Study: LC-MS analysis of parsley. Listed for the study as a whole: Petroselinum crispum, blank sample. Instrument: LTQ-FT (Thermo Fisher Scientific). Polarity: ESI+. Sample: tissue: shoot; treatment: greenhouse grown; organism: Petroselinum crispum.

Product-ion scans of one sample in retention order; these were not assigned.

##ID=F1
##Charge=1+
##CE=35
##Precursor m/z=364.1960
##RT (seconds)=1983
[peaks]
119.9306 [177]
139.0780 [700]
167.1646 [416]
180.0631 [177]
188.0982 [250]
188.7847 [228]
243.0957 [441]
275.8817 [301]
277.2891 [100]
288.1879 [622]
310.2029 [138]
321.1363 [394]
322.1108 [159]
346.2216 [1000]
347.1501 [189]
//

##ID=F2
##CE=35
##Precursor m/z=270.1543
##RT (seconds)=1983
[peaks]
119.1046 [122]
121.0948 [55]
134.8901 [41]
143.9990 [21]
145.0054 [77]
146.9958 [32]
148.8776 [29]
153.0429 [489]
163.0137 [135]
187.0982 [89]
197.1941 [92]
209.0748 [47]
223.8765 [48]
225.2581 [193]
226.1372 [53]
234.1120 [71]
239.1836 [35]
243.1218 [71]
251.2684 [76]
252.0630 [196]
253.1072 [1000]
254.7920 [61]
//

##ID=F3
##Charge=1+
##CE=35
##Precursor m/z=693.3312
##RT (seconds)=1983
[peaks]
197.8703 [169]
244.1193 [157]
274.0003 [116]
282.2854 [133]
309.2002 [374]
336.3149 [542]
348.1288 [265]
349.2537 [115]
375.1500 [135]
475.7277 [233]
479.4360 [247]
495.2834 [139]
495.9251 [125]
506.6093 [133]
509.1876 [97]
510.3868 [722]
514.3311 [287]
528.2845 [79]
530.4093 [123]
532.2891 [772]
536.2138 [219]
562.5918 [288]
565.1026 [142]
586.9848 [170]
595.0385 [175]
608.3618 [121]
621.9196 [315]
662.2432 [441]
664.0742 [193]
676.2917 [1000]
677.1286 [300]
//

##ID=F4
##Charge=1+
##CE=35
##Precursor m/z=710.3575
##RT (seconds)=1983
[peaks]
286.0660 [106]
301.0948 [170]
343.1786 [344]
344.3100 [82]
362.9313 [118]
365.2383 [117]
405.0831 [178]
415.2232 [77]
417.4792 [228]
440.9715 [94]
465.1536 [80]
483.0984 [70]
501.1207 [70]
504.3812 [82]
506.3709 [104]
526.7871 [223]
529.1727 [136]
531.6903 [118]
534.2173 [205]
536.2563 [118]
549.0958 [1000]
560.0444 [64]
565.5757 [206]
579.2045 [492]
593.6487 [76]
596.3016 [110]
605.3399 [88]
608.5738 [189]
631.3674 [70]
652.9279 [123]
657.0632 [118]
665.3230 [224]
667.3672 [176]
675.4930 [178]
693.0347 [291]
697.8788 [199]
//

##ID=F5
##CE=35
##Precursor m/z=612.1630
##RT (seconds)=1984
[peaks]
287.0803 [819]
288.1065 [1000]
450.1885 [21]
//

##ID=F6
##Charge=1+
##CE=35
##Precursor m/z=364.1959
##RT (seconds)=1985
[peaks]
138.9207 [114]
148.0129 [80]
167.0043 [813]
184.9114 [1000]
218.1457 [67]
219.1035 [179]
234.9642 [120]
244.0142 [209]
247.9901 [80]
288.2994 [46]
292.9165 [66]
304.2331 [133]
346.4019 [294]
347.3137 [429]
//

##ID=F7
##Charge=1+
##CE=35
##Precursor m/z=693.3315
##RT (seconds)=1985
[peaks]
252.0247 [141]
311.0983 [114]
348.1339 [154]
351.1014 [114]
378.3837 [253]
400.2869 [212]
407.9606 [298]
447.3323 [96]
454.0717 [300]
506.4050 [158]
510.2913 [458]
513.9899 [617]
531.8038 [96]
532.5284 [525]
546.1343 [96]
559.1901 [123]
561.5939 [414]
562.2247 [311]
565.2227 [394]
572.8944 [342]
581.5037 [194]
595.5940 [194]
613.6840 [203]
632.6085 [164]
653.2492 [87]
658.3536 [123]
666.1092 [87]
674.3008 [167]
676.2753 [532]
686.6782 [1000]
//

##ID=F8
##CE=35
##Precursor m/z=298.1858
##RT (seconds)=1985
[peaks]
136.0630 [1000]
145.0051 [23]
162.9842 [50]
253.1068 [518]
280.2084 [20]
//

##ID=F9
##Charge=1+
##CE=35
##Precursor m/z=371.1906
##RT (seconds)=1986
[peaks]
180.9623 [86]
187.1989 [106]
192.1279 [158]
203.1497 [112]
203.9868 [334]
206.0844 [98]
212.0446 [64]
227.7795 [141]
240.2357 [52]
240.9364 [121]
241.9056 [142]
249.2342 [124]
252.2455 [92]
255.3160 [265]
257.1876 [93]
268.9626 [110]
270.1770 [347]
284.1895 [65]
286.8516 [59]
291.9391 [99]
296.2978 [35]
298.3597 [158]
299.2017 [148]
310.0408 [220]
326.2162 [645]
336.1687 [136]
340.6568 [118]
343.8592 [238]
354.2105 [1000]
354.9673 [436]
//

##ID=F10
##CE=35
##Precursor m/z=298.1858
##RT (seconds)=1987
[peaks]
135.9756 [578]
162.9149 [37]
253.0105 [1000]
//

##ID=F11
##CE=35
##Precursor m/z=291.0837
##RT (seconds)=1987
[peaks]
127.0316 [42]
129.9994 [30]
139.1063 [26]
151.9784 [44]
158.8812 [50]
164.0148 [23]
167.1387 [21]
168.9448 [20]
172.9381 [20]
177.0280 [33]
189.0547 [20]
201.2334 [77]
203.0114 [94]
213.0970 [27]
213.9498 [23]
224.9075 [23]
227.9352 [35]
229.0065 [51]
230.9650 [29]
231.9617 [78]
233.1632 [128]
245.0476 [38]
247.2155 [154]
253.0876 [52]
260.0488 [65]
263.2667 [77]
273.2658 [1000]
276.3143 [41]
282.1399 [24]
//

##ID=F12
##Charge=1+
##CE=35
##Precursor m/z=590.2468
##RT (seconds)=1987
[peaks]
283.1476 [94]
428.2762 [1000]
//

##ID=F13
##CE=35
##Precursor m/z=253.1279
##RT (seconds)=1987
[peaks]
102.9830 [144]
121.0265 [24]
133.0615 [97]
147.0287 [110]
151.0538 [27]
206.9688 [378]
235.0051 [1000]
//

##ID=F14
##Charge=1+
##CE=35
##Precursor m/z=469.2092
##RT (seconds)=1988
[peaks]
150.1676 [184]
166.9230 [226]
168.0021 [94]
208.9800 [206]
225.1014 [66]
233.9023 [63]
247.0383 [74]
259.1301 [108]
280.9226 [168]
287.2505 [167]
289.1318 [639]
290.1713 [201]
303.7804 [95]
306.1869 [477]
307.1208 [750]
320.1980 [88]
337.4030 [67]
338.3138 [52]
370.9543 [135]
382.8136 [108]
388.2027 [58]
396.0099 [96]
397.7907 [1000]
403.3078 [53]
407.0968 [94]
408.2788 [90]
415.8914 [97]
423.2909 [229]
424.5125 [49]
425.2924 [77]
427.8637 [60]
433.9392 [184]
443.0220 [79]
451.2832 [717]
452.2195 [52]
453.5395 [266]
//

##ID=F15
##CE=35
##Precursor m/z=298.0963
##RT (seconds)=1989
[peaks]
135.9861 [772]
163.0143 [45]
235.1111 [23]
253.0982 [1000]
//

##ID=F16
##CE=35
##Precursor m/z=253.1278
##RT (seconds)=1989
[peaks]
103.0173 [149]
133.0528 [99]
147.0033 [111]
151.0139 [24]
207.1303 [385]
235.0398 [1000]
//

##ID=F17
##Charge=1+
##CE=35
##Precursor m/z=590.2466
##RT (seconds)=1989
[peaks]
283.2095 [83]
428.2049 [1000]
//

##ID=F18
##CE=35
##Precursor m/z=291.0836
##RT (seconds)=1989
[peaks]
88.0013 [40]
114.8819 [25]
122.0603 [27]
126.0732 [27]
133.0503 [41]
134.1147 [22]
138.9866 [34]
145.0513 [48]
146.9204 [28]
153.0350 [31]
154.1118 [46]
159.0257 [41]
169.1403 [38]
173.1979 [36]
175.0088 [21]
200.7945 [43]
202.9987 [96]
204.1809 [34]
207.0284 [38]
211.9337 [37]
216.0792 [43]
229.0858 [28]
231.2004 [31]
233.2961 [22]
242.1293 [25]
245.1873 [147]
246.9320 [333]
249.2473 [34]
255.1955 [39]
260.0723 [72]
261.0461 [23]
262.9150 [81]
272.2553 [449]
273.1912 [1000]
273.9678 [53]
//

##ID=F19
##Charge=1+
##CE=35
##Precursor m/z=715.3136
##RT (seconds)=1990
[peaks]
345.0660 [46]
357.2015 [44]
369.1329 [1000]
371.3066 [68]
372.3124 [98]
373.2902 [57]
391.4111 [29]
397.0784 [44]
463.5304 [40]
565.2222 [23]
640.6766 [46]
671.4596 [20]
682.6324 [47]
683.5634 [20]
697.3981 [52]
705.8597 [35]
//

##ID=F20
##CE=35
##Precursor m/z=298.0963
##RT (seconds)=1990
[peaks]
135.9272 [915]
145.0276 [21]
163.0287 [52]
235.0310 [30]
253.0744 [1000]
//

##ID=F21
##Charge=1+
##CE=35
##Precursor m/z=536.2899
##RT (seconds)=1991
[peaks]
357.2075 [1000]
518.1175 [26]
518.9870 [73]
//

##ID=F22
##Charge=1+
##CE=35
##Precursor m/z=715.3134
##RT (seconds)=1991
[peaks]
369.2250 [1000]
371.2490 [129]
372.2682 [32]
373.2940 [127]
374.1317 [24]
421.3596 [36]
460.5448 [29]
522.4865 [34]
532.8631 [23]
534.1813 [34]
535.0784 [27]
546.9626 [75]
568.4650 [22]
583.2790 [33]
586.1234 [28]
633.8741 [47]
640.6009 [33]
653.1483 [55]
683.5924 [39]
696.8633 [49]
697.5303 [25]
705.0298 [43]
//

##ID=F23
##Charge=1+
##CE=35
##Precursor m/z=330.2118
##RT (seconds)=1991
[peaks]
295.0611 [31]
312.1634 [113]
313.2059 [1000]
//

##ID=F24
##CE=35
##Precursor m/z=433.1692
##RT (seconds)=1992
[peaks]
139.1029 [72]
149.0989 [67]
163.1011 [188]
189.0211 [98]
196.1909 [116]
208.9749 [155]
209.9450 [96]
248.2185 [70]
252.1084 [207]
253.1634 [321]
254.1826 [228]
257.0039 [89]
259.0401 [75]
270.2348 [1000]
271.1546 [503]
304.3044 [132]
310.1997 [69]
317.2498 [106]
326.8611 [181]
344.1345 [69]
352.3004 [249]
353.0673 [94]
372.1840 [104]
376.7411 [87]
378.9669 [180]
386.3338 [154]
387.1479 [249]
388.1652 [109]
389.2961 [124]
392.0157 [94]
397.2450 [144]
401.0663 [87]
414.3311 [501]
415.0887 [911]
416.3336 [106]
423.8983 [251]
//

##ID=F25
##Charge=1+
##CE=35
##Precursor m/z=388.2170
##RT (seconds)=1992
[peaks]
208.9935 [1000]
//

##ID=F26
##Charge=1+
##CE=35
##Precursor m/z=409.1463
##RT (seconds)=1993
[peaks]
165.0073 [49]
172.8585 [74]
199.2063 [62]
213.2180 [50]
245.1994 [122]
247.1495 [601]
262.0645 [108]
275.0759 [76]
279.1136 [212]
280.1194 [338]
287.1306 [55]
289.2127 [52]
291.2780 [53]
294.3104 [30]
307.1244 [39]
309.2534 [41]
310.2294 [108]
318.8806 [91]
321.2129 [90]
328.2315 [72]
334.2141 [84]
339.3996 [127]
346.3350 [56]
347.1587 [68]
348.9432 [219]
355.4198 [41]
363.1299 [86]
364.4187 [477]
365.2216 [509]
367.2036 [454]
373.1585 [36]
374.2895 [116]
386.7074 [69]
391.1841 [1000]
392.2313 [72]
402.8899 [114]
//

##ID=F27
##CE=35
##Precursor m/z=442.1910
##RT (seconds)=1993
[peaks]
145.1323 [38]
162.8392 [119]
177.0375 [32]
195.2310 [48]
243.0652 [44]
249.2190 [22]
259.0190 [31]
264.8580 [23]
280.2747 [37]
283.0710 [31]
302.8082 [107]
304.0754 [40]
319.9924 [104]
320.8038 [812]
338.2175 [197]
338.9659 [1000]
392.8496 [51]
398.1852 [22]
407.0852 [40]
412.1874 [24]
423.3838 [25]
424.2461 [112]
425.3793 [27]
433.4520 [44]
436.1526 [33]
//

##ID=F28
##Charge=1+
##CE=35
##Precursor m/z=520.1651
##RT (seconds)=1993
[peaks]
147.0374 [223]
158.9313 [27]
162.8067 [248]
165.0599 [172]
284.6928 [49]
303.1023 [44]
307.7441 [43]
309.0189 [535]
320.1371 [84]
320.8942 [1000]
323.0743 [366]
326.2853 [38]
326.8914 [66]
338.7955 [760]
344.2077 [117]
356.1657 [90]
466.8966 [29]
483.9616 [113]
484.7795 [410]
502.4537 [339]
//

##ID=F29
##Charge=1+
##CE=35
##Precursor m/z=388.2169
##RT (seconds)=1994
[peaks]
209.0441 [1000]
370.9906 [22]
//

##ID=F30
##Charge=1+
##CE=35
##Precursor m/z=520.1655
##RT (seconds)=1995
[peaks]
147.0368 [156]
158.9661 [21]
162.8452 [189]
165.0343 [150]
176.8089 [23]
209.0599 [21]
302.8270 [84]
308.9539 [584]
319.9876 [68]
320.8263 [1000]
323.0879 [295]
326.2551 [46]
327.0389 [21]
338.3321 [146]
339.0191 [477]
340.0276 [21]
343.2412 [21]
344.1762 [52]
356.0633 [118]
357.9948 [30]
448.3878 [23]
466.9847 [33]
484.2055 [185]
484.8950 [273]
501.1917 [35]
502.1906 [162]
502.8686 [119]
//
